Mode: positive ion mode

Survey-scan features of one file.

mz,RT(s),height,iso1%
1054.538,695,2.4e1,-
1048.464,695,1.9e1,-
544.746,695,1.8e1,-
113.019,695,1.6e1,-
512.208,695,1.5e1,-
460.258,695,5.8e1,-
507.238,695,5.4e1,-
497.269,695,5.2e1,-
529.216,695,5.1e1,-
577.201,695,1.7e1,-
500.249,696,3.7e1,-
997.542,696,3.6e1,-
452.210,697,7.4e1,-
580.247,697,6.7e1,-
571.206,697,3.1e1,-
155.002,697,1.8e1,-
158.963,697,4.8e1,-
561.204,697,4.1e1,-
546.741,697,2.2e1,-
543.268,698,5.6e1,-
287.117,698,2.4e1,-
1039.590,698,2.1e1,-
412.187,698,5.0e1,-
619.222,698,4.6e1,-
453.222,698,2.0e1,-
128.956,698,2.0e1,-
286.114,699,1.8e1,-
548.765,699,1.6e1,-
553.248,699,2.9e1,-
635.154,700,6.0e1,-
110.022,700,2.7e1,-
158.002,700,2.4e1,-
632.141,700,2.3e1,-
539.263,700,5.7e1,-
568.201,700,4.5e1,-
309.194,700,2.9e1,-
634.167,700,1.5e1,-
569.200,701,6.2e1,-
130.970,701,2.5e1,-
637.151,701,2.3e1,-
597.268,701,4.5e1,-
184.983,701,2.4e1,-
182.976,701,1.9e1,-
533.310,702,4.8e1,-
571.196,702,3.5e1,-
498.295,702,1.8e1,-
111.525,702,2.5e1,-
544.240,703,3.1e1,-
505.203,703,2.5e1,-
112.522,703,2.1e1,-
1036.495,703,1.4e1,-
186.960,704,2.8e1,-
141.959,705,3.0e1,-
112.520,705,1.7e1,-
454.259,705,5.6e1,-
280.230,705,4.6e1,-
143.964,705,2.5e1,-
243.207,705,1.5e1,-
101.076,706,1.3e1,-
158.006,706,2.7e1,-
253.040,706,1.4e1,-
529.222,707,4.8e1,43
337.256,707,7.7e1,-
110.020,707,2.2e1,-
497.306,708,4.7e1,-
597.265,708,3.9e1,-
524.246,708,2.0e1,-
141.000,708,1.8e1,-
619.249,708,1.9e1,-
280.224,709,3.9e1,-
524.255,709,2.6e1,-
143.960,709,2.3e1,-
182.966,710,1.8e1,-
336.245,710,3.9e1,-
454.270,711,5.3e1,-
184.986,712,2.6e1,-
143.961,713,2.5e1,-
529.220,713,4.6e1,24
454.264,713,4.6e1,-
141.959,713,3.1e1,-
113.019,714,1.8e1,-
158.962,714,5.4e1,-
112.521,714,2.2e1,-
433.211,715,4.8e1,-
128.953,715,1.9e1,-
507.238,716,6.3e1,-
490.236,716,3.6e1,-
141.961,716,3.0e1,-
130.014,716,1.6e1,-
471.220,717,5.4e1,-
331.270,717,1.5e1,-
139.988,717,4.5e1,-
336.254,718,5.0e1,-
111.985,718,1.4e1,-
130.971,718,1.7e1,-
484.353,718,1.4e1,-
380.323,718,1.4e1,-
336.245,719,4.9e1,-
158.964,719,4.5e1,-
357.240,719,2.3e1,-
139.991,720,4.8e1,-
529.211,720,3.6e1,-
110.022,720,3.0e1,-
158.005,721,2.2e1,-
445.267,721,2.0e1,-
401.257,721,2.2e1,-
223.983,721,1.4e1,-
113.969,722,4.3e1,-
156.994,722,1.6e1,-
158.968,723,3.5e1,-
145.946,723,1.6e1,-
619.246,724,2.7e1,-
128.952,724,2.0e1,-
580.256,725,4.7e1,-
545.346,725,1.4e1,-
597.258,725,6.3e1,-
184.984,725,3.7e1,-
111.522,725,3.0e1,-
112.520,726,2.0e1,-
128.957,726,1.7e1,-
518.291,726,4.3e1,-
158.962,727,4.1e1,-
484.356,727,1.4e1,-
130.972,728,1.8e1,-
677.319,728,2.1e1,-
117.964,729,1.4e1,-
401.266,729,2.1e1,-
357.239,729,1.7e1,-
595.214,729,1.5e1,-
337.265,730,3.1e1,-
128.954,730,1.9e1,-
597.263,731,5.2e1,-
139.993,731,4.5e1,-
141.958,732,3.2e1,-
581.268,732,1.8e1,-
115.969,733,2.7e1,-
113.018,733,2.0e1,-
523.317,734,4.6e1,-
143.963,734,2.9e1,-
261.215,735,2.8e1,-
619.242,735,2.4e1,-
653.186,736,1.5e1,27
415.208,738,5.6e1,-
113.967,738,3.3e1,-
415.203,738,6.9e1,-
335.246,738,6.5e1,-
158.965,740,3.9e1,-
335.243,740,6.4e1,-
141.962,741,2.8e1,-
143.961,742,3.3e1,-
223.983,742,1.7e1,-
182.956,743,1.5e1,-
261.212,744,1.6e1,-
140.998,746,3.2e1,-
539.283,746,2.1e1,43
117.962,746,1.4e1,-
544.292,748,1.9e1,-
480.280,749,7.8e1,-
113.969,749,3.1e1,-
158.004,749,2.2e1,-
165.990,750,1.6e1,-
139.990,751,5.0e1,-
524.331,751,3.6e1,-
839.433,751,1.5e1,-
433.208,751,3.4e1,-
101.074,752,1.5e1,-
141.963,753,4.7e1,-
137.968,753,1.4e1,-
140.997,754,3.0e1,-
165.987,754,1.9e1,-
184.981,755,4.5e1,-
149.025,755,4.2e1,-
113.969,756,3.0e1,-
335.244,756,2.5e1,-
544.300,756,1.5e1,-
182.970,758,3.0e1,-
139.989,759,6.0e1,-
111.524,759,3.7e1,-
340.345,759,1.8e1,-
143.963,762,3.9e1,-
112.521,763,2.4e1,-
241.881,764,1.8e1,-
115.969,764,2.9e1,-
489.235,765,2.5e1,42
139.992,766,5.5e1,-
471.216,766,1.9e1,-
158.962,767,3.5e1,16
140.995,767,2.5e1,-
110.022,767,2.6e1,-
128.953,767,1.5e1,-
112.521,769,2.5e1,-
839.448,769,1.8e1,-
338.265,770,3.8e1,-
340.348,770,2.5e1,-
141.961,771,3.0e1,-
113.965,771,2.1e1,-
509.253,771,4.6e1,-
100.018,771,1.6e1,-
223.987,772,2.0e1,-
182.965,772,2.8e1,-
